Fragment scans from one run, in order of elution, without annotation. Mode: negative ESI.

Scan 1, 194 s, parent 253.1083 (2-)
strong (>30%): 253.1087 191.1076 139.0758
medium (5-30%): 235.0979 151.0759 149.0966 133.0655 57.0335
weak (<5%): 209.1184 83.0492

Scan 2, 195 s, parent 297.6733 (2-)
strong (>30%): 297.6736
medium (5-30%): 292.1753 291.1722 260.1852 259.1821 134.0968
weak (<5%): 235.1316 135.1002 124.0759 59.0128

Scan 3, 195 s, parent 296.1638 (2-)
strong (>30%): 296.1639 124.0760
medium (5-30%): 291.1723 289.1562 259.1819 257.1665 245.1662 233.6220 134.0968 120.0810

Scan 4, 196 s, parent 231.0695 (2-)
strong (>30%): 231.0708
medium (5-30%): 96.9592 79.9564
weak (<5%): 95.9513 80.9643 59.0126

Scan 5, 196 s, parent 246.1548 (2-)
strong (>30%): 246.1550
medium (5-30%): 237.1505 165.9784 96.9592
weak (<5%): 224.1422 202.0873 155.0896 115.0388 79.9560 59.0126

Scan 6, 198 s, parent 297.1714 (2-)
strong (>30%): 297.1720
medium (5-30%): 291.1721 259.1820 134.0967 124.0760
weak (<5%): 247.1818 234.6295 219.1503 120.0808 59.0128

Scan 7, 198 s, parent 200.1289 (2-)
strong (>30%): 200.1290 130.0866
medium (5-30%): 156.1388 116.0708

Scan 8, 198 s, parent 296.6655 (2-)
strong (>30%): 296.6658 291.1721 259.1820 134.0967 124.0759
medium (5-30%): 247.1817 234.6293 165.1026 120.0810 59.0128

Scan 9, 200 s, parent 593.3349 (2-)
strong (>30%): 593.3359 291.1721
medium (5-30%): 549.3461 259.1821 257.1664 255.1872 247.1819 245.1663 134.0968 124.0759

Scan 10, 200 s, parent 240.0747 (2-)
strong (>30%): 240.0753
medium (5-30%): 96.9592 95.9513 79.9564
weak (<5%): 369.1757 219.0698 196.1331 181.0173 151.0062

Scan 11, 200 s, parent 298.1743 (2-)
strong (>30%): 298.1750
medium (5-30%): 260.1853 134.0968
weak (<5%): 293.1779 292.1753 291.1722 261.1887 259.1822 135.1004 124.0760

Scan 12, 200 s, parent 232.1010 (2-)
strong (>30%): 232.1001 188.0715 184.0976 148.0432
medium (5-30%): 173.0478 146.0808 140.1072 98.9550 96.9591 79.9563

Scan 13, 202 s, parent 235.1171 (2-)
strong (>30%): 235.1177
medium (5-30%): 165.0748 96.9591 79.9563
weak (<5%): 220.1473 164.0713 148.0480 147.0448 95.9514 86.0600

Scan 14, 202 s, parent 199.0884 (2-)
strong (>30%): 93.0337
medium (5-30%): 96.9591
weak (<5%): 95.9513 79.9563

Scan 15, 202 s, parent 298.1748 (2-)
strong (>30%): 298.1750
medium (5-30%): 260.1857 134.0967
weak (<5%): 293.1782 292.1754 291.1723 261.1882 259.1822 135.1003 124.0760

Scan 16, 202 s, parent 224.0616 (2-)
strong (>30%): 224.0621 96.9592
medium (5-30%): 351.1648
weak (<5%): 79.9563

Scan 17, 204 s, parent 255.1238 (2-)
strong (>30%): 255.1239
medium (5-30%): 237.1138 193.1233 175.1125 149.0961 57.0335
weak (<5%): 211.1087 151.1120 123.0807 59.0127

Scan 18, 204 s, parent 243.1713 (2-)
strong (>30%): 243.1719
medium (5-30%): 199.1814 130.0866
weak (<5%): 129.1024 96.9591

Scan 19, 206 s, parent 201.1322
strong (>30%): 201.1325 131.0902 130.0866
medium (5-30%): 157.1423
weak (<5%): 116.0707 94.0364 93.0330

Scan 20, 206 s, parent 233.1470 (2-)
strong (>30%): 233.1462 189.0750
medium (5-30%): 188.0703 174.0507 147.0848 124.0759 120.0811 108.0809 96.9593 78.9581

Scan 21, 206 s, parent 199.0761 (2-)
strong (>30%): 199.0755 93.0336
weak (<5%): 79.9563

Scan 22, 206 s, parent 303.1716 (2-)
strong (>30%): 178.0870 134.0968
medium (5-30%): 303.1723 166.0867 124.0760
weak (<5%): 259.1826 95.0367 59.0128

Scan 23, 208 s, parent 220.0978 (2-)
strong (>30%): 220.0989 164.0712
medium (5-30%): 150.0389 147.0445 91.0543 84.0444 72.0444
weak (<5%): 170.0818 88.0392

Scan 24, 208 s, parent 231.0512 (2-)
strong (>30%): 231.0501 96.9591 79.9564
medium (5-30%): 80.9642
weak (<5%): 83.0485

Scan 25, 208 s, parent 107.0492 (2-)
strong (>30%): 107.0493
weak (<5%): 123.0443 95.0493

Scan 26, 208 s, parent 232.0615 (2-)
strong (>30%): 188.0715
medium (5-30%): 173.0477 146.0815 145.0526
weak (<5%): 96.9591

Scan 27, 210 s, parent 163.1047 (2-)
strong (>30%): 163.1043 91.0544
medium (5-30%): 239.1653 141.0914 135.0439 127.0755 71.0126
weak (<5%): 253.1816 240.1672 211.1331

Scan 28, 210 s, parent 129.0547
strong (>30%): 129.0549
weak (<5%): 107.8763 101.0596 100.9331 77.9423 77.9377 69.1028

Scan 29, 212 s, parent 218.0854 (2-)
strong (>30%): 218.0859 170.0819 148.0432
medium (5-30%): 126.0917 112.0759
weak (<5%): 174.0954 174.0569 118.0656 69.0334

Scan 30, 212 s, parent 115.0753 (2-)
strong (>30%): 115.0756
weak (<5%): 68.9947

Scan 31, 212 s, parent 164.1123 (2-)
strong (>30%): 164.1126
medium (5-30%): 241.1812 185.1181
weak (<5%): 267.2332 255.1970 227.1654 171.1022 155.1073 147.0447 141.0913

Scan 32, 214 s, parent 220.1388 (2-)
strong (>30%): 220.1394
medium (5-30%): 164.0713
weak (<5%): 267.1977 211.1343 183.1022 155.0706 147.0445 129.0914 84.0444 59.0126

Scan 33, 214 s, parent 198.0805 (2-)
strong (>30%): 198.0808
medium (5-30%): 96.9591 79.9564
weak (<5%): 352.1719 351.1646 337.1477 185.1179 141.9573 114.0554 95.9513

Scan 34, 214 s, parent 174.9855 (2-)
strong (>30%): 112.9847 68.9947

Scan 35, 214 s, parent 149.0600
strong (>30%): 149.0602
weak (<5%): 149.0896

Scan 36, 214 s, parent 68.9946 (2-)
strong (>30%): 68.9947

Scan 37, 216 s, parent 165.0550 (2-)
strong (>30%): 165.0552 147.0445
medium (5-30%): 119.0494 72.9921
weak (<5%): 101.0388

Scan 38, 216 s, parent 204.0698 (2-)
strong (>30%): 204.0703 156.0661 148.0432
medium (5-30%): 112.0758 98.0602 96.9592 79.9563
weak (<5%): 160.0790

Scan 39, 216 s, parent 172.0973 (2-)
strong (>30%): 172.0974 130.0866
medium (5-30%): 88.0394
weak (<5%): 128.1073 116.0707

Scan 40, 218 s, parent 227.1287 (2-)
strong (>30%): 227.1276 59.0128
medium (5-30%): 183.1385 114.0552 112.9846 68.9949
weak (<5%): 209.1165 167.1077

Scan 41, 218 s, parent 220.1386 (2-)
strong (>30%): 220.1393
medium (5-30%): 164.0716
weak (<5%): 211.1340 147.0441 133.2545 107.8742 96.9590 86.3610 77.9420 70.6958

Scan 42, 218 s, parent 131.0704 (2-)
strong (>30%): 131.0706 85.0649
medium (5-30%): 69.0336

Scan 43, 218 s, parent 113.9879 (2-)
strong (>30%): 69.9981 68.9948
medium (5-30%): 113.9881

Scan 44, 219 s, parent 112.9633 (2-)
strong (>30%): 68.9948

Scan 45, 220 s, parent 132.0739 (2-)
strong (>30%): 132.0740 86.0683
medium (5-30%): 85.0649
weak (<5%): 70.0368

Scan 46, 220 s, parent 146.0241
strong (>30%): 146.0242
weak (<5%): 131.0365

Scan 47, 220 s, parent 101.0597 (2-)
strong (>30%): 101.0599
weak (<5%): 85.1786 81.3979 81.3928 81.3559 77.8957 77.8188 74.3974 60.9919 56.9947

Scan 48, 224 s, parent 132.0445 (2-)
strong (>30%): 132.0448
medium (5-30%): 86.0682
weak (<5%): 85.0649 70.0368

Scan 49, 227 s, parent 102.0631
strong (>30%): 102.0633
weak (<5%): 82.0732 77.9452 75.0922 75.0232 69.0298 58.9370

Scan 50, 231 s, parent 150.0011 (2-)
strong (>30%): 150.0013
weak (<5%): 122.0054 108.0446

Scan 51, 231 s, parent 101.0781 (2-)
strong (>30%): 70.6980

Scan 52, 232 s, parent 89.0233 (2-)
strong (>30%): 89.0235
weak (<5%): 96.2235 94.2144 81.9330 81.8141 81.8087 77.9430 75.0161 71.0126 64.4209

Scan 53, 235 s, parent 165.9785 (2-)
strong (>30%): 165.9787 148.0480
medium (5-30%): 134.0063 120.0527 79.9564 72.9921 57.9746
weak (<5%): 102.0338 73.9955

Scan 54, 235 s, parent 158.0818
strong (>30%): 158.0818 88.0395 74.0238
medium (5-30%): 114.0916

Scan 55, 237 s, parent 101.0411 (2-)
strong (>30%): 101.0599

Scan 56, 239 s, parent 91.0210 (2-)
strong (>30%): 93.0004 74.9898
medium (5-30%): 91.0212 75.9612 59.9663

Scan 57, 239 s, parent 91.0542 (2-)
strong (>30%): 93.0004 74.9898
medium (5-30%): 59.9662
weak (<5%): 75.9611

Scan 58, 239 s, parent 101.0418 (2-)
strong (>30%): 101.0599

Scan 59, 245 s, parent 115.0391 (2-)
strong (>30%): 133.1260 115.0388 90.1438 86.0012 82.1384 82.1334 75.2444 75.1496
medium (5-30%): 82.2469 78.5250

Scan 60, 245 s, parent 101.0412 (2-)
strong (>30%): 101.0599

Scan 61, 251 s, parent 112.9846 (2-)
strong (>30%): 68.9947
medium (5-30%): 112.9844

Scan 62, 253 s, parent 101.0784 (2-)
strong (>30%): 86.3661 86.1954 82.4594 78.8548 78.8496 78.8361 78.6842 77.9471 75.3040 75.2993

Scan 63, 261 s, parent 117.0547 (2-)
strong (>30%): 117.0549 71.0492

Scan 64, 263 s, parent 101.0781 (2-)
strong (>30%): 96.2351 90.3877 69.1235

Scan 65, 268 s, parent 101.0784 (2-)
strong (>30%): 86.3675 75.3726

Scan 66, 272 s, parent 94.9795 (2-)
strong (>30%): 94.9797 76.9690

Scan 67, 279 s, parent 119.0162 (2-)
strong (>30%): 119.0156 96.2292 89.6637 86.3656 73.0533 71.0488
medium (5-30%): 133.2658 128.6407 109.8675 74.6734

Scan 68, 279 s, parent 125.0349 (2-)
strong (>30%): 125.0349
medium (5-30%): 86.3651 81.8830 71.8883
weak (<5%): 132.9611 78.4269 77.9475 77.9426 75.0231 69.0544

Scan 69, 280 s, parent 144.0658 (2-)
strong (>30%): 74.0237
medium (5-30%): 144.0659 100.0755
weak (<5%): 155.2386 82.1612

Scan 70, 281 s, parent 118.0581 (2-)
strong (>30%): 118.0583 72.0526
medium (5-30%): 71.0492
weak (<5%): 132.9530 122.8510 121.7870 96.2273 89.9949 67.9938 58.9364

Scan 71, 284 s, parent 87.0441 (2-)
strong (>30%): 87.0442
weak (<5%): 94.0589 78.6998 78.4805 77.8369 75.1716 74.9842 68.9162 64.4124 50.2920

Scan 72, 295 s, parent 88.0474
strong (>30%): 88.0475
weak (<5%): 85.9389 85.9060 77.9492 75.0982 75.0763 75.0714 71.9154 58.9420

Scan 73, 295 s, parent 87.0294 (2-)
strong (>30%): 87.0442

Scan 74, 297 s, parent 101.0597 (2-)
strong (>30%): 101.0599
weak (<5%): 82.1291 75.1950

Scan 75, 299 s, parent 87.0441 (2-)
strong (>30%): 87.0442

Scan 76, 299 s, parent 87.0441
strong (>30%): 87.0442
weak (<5%): 77.9431

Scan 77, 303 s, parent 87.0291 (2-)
strong (>30%): 87.0442

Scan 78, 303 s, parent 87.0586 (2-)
strong (>30%): 87.0442

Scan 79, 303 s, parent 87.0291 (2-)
strong (>30%): 87.0442

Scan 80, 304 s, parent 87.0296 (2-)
strong (>30%): 87.0442

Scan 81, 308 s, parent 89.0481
strong (>30%): 89.0483
weak (<5%): 77.9409 58.9351

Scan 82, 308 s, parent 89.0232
strong (>30%): 89.0235
weak (<5%): 77.9445 71.9778 71.0125 69.0535 59.0127

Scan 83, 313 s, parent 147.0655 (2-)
strong (>30%): 147.0657 71.0492
weak (<5%): 129.0549

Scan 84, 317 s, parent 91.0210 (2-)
strong (>30%): 93.0004 74.9898
medium (5-30%): 91.0211 75.9612 59.9662

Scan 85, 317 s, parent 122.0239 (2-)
strong (>30%): 122.0239
medium (5-30%): 78.0339
weak (<5%): 133.1376 107.8786 86.3596 85.9613 82.1793 82.1640 77.9413 75.1688

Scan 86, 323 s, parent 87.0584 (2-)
strong (>30%): 87.0442

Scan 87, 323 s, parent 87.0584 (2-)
strong (>30%): 87.0442

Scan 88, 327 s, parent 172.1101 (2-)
strong (>30%): 172.1102
medium (5-30%): 257.1749
weak (<5%): 319.5721 183.8145 163.1043 155.5858 155.5710 130.0859 96.2214 77.9406

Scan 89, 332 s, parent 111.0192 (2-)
strong (>30%): 111.0192
weak (<5%): 107.8800 96.2252 93.9936 86.3607 85.6265 81.8714 78.3450 74.8127 74.7155

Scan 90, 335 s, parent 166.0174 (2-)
strong (>30%): 166.0176 79.9564
weak (<5%): 138.0553 122.0682 80.9642

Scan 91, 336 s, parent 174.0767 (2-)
strong (>30%): 174.0769 144.0660 130.0502 74.0237
medium (5-30%): 126.0547 112.0759 112.0398 104.0338 84.0445 69.0333

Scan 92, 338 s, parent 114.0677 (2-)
strong (>30%): 127.0753 107.8823 85.0282
medium (5-30%): 121.7882 112.1344 77.8340 75.1211 75.0110 71.0127 70.8309

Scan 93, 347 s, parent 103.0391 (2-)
strong (>30%): 103.0391 57.0335

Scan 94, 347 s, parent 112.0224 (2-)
strong (>30%): 112.0228
weak (<5%): 121.7860 109.7636 107.8809 86.3599 78.2914 77.9077 70.6945 68.6492 58.9349

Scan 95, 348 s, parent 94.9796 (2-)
strong (>30%): 94.9797 76.9691

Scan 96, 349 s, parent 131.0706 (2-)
strong (>30%): 131.0705 85.0649
medium (5-30%): 113.0595 71.0491 57.0332
weak (<5%): 116.2643 100.9698 82.1988 82.1931 77.9406

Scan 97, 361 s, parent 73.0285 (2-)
strong (>30%): 73.0285

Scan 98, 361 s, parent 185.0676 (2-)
strong (>30%): 142.0615
medium (5-30%): 125.0348 113.0348 98.0112
weak (<5%): 185.0654 59.0240

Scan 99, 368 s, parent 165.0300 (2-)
strong (>30%): 121.0400
medium (5-30%): 126.0304 121.0650 119.0494 108.0195
weak (<5%): 122.0243

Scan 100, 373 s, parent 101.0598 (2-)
strong (>30%): 101.0599
medium (5-30%): 56.9944
weak (<5%): 107.8854 89.3223 85.1934 77.9491 77.7941 74.4509 74.4419 60.9918

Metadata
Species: Homo sapiens
Instrument: Thermo Q Exactive HF hybrid Orbitrap
Study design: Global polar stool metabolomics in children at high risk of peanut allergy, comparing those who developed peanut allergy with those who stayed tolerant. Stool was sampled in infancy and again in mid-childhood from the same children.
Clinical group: not peanut allergic (tolerant)
Material: feces
Sample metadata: allergic infant: Tolerant 8 yrs; chromatography: HILIC; SeQuant ZIC-pHILIC (150 x 2.1 mm,5um)
Project: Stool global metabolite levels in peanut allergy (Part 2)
